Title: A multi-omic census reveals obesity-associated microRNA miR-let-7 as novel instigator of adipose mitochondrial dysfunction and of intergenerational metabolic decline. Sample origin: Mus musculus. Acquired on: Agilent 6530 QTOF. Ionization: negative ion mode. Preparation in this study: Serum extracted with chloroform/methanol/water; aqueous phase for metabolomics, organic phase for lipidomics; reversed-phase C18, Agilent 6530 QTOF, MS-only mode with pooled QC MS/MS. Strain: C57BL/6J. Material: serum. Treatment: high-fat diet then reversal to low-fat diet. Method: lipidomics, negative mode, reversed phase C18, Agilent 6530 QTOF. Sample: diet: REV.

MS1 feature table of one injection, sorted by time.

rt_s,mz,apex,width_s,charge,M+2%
249,963.524,1.5e3,7,1,-
249,687.518,1.4e3,3,-,-
250,918.613,2.9e3,5,1,-
250,1119.497,2.0e3,6,1,-
250,1186.529,1.1e3,6,1,-
250,1201.497,1.1e3,5,1,-
251,397.330,2.0e3,40,1,-
251,155.002,1.6e3,8,-,-
251,521.381,1.6e3,6,-,-
251,718.544,2.2e3,6,-,-
251,819.519,1.8e3,10,1,-
251,603.749,1.3e3,3,-,-
252,684.483,3.0e3,7,-,-
252,401.134,2.0e3,29,-,-
252,795.517,1.4e3,14,1,42
252,221.013,1.2e3,11,-,-
252,195.083,1.3e3,20,-,-
252,716.520,1.2e3,9,-,-
253,197.048,1.8e3,76,-,-
253,685.505,1.7e3,3,-,-
253,999.578,1.3e3,6,1,-
253,1087.581,1.1e3,7,-,-
253,1005.588,1.2e3,6,-,-
254,941.535,3.4e3,15,-,-
254,461.360,2.8e3,7,-,-
254,950.609,2.2e3,6,-,-
254,977.646,1.4e3,5,1,36
254,559.437,1.4e3,7,-,-
254,462.367,1.8e3,7,1,-
254,335.033,1.3e3,43,-,-
255,160.973,1.2e3,12,-,-
255,277.122,1.2e3,8,-,-
255,1048.589,1.1e3,4,-,-
256,1003.620,1.7e3,8,1,-
256,223.140,1.4e3,2,-,-
256,288.018,1.2e3,8,-,-
256,383.345,1.1e3,15,-,-
256,942.537,1.7e3,15,-,-
256,325.181,1.4e3,28,-,-
256,172.029,1.2e3,14,-,-
256,1130.547,1.1e3,7,-,-
256,1023.542,1.1e3,14,-,-
257,1047.546,2.7e3,4,1,-
257,1450.844,1.4e3,6,1,41
257,1145.513,1.3e3,6,1,-
257,827.509,1.2e3,7,1,-
257,911.567,1.6e3,8,-,-
257,1063.504,1.3e3,3,1,-
257,1041.523,1.1e3,7,1,-
258,174.001,2.6e3,45,-,-
258,1129.541,2.0e3,7,-,-
258,269.087,1.4e3,3,-,-
258,300.008,1.3e3,28,-,-
258,146.971,1.3e3,11,-,-
258,829.566,2.0e3,6,-,-
258,613.479,1.8e3,7,-,-
258,283.034,1.3e3,4,-,-
259,422.135,2.6e3,26,-,-
259,101.001,2.2e3,11,-,-
259,779.587,1.4e3,6,-,-
259,762.534,1.4e3,8,-,-
259,712.531,1.3e3,9,1,-
259,912.569,1.1e3,9,-,-
259,203.026,1.3e3,4,-,-
259,134.046,1.2e3,24,-,-
260,1063.687,3.3e3,6,1,25
260,769.502,3.0e3,5,1,-
260,770.503,1.7e3,6,-,-
260,441.253,1.7e3,24,-,-
260,337.231,1.7e3,6,-,-
260,495.363,1.7e3,3,1,-
260,793.506,1.7e3,6,1,-
260,830.561,1.5e3,8,1,-
261,195.080,1.5e3,5,-,-
261,777.573,2.9e3,7,1,-
261,291.007,2.2e3,42,-,-
261,337.226,1.6e3,9,-,-
261,226.978,1.2e3,26,-,-
261,730.544,1.1e3,5,1,-
262,847.537,2.7e3,7,1,30
262,467.302,1.2e3,2,-,-
262,702.997,1.4e3,3,-,-
262,321.002,1.1e3,21,-,-
263,233.028,1.7e3,30,-,-
263,475.209,1.5e3,30,-,-
263,160.974,1.5e3,9,-,-
263,423.144,1.8e3,5,-,-
263,209.004,1.4e3,20,-,-
263,520.909,1.2e3,2,-,-
263,785.007,1.1e3,10,-,-
264,499.170,3.0e3,72,-,-
264,181.069,2.0e3,32,-,-
264,155.001,1.6e3,7,-,-
264,555.437,1.4e3,8,-,-
264,1036.995,1.1e3,63,-,-
265,224.024,2.7e3,50,-,-
265,917.538,2.2e3,6,1,25
265,953.536,1.5e3,6,-,-
265,742.537,2.0e3,8,1,-
265,867.542,1.4e3,7,1,-
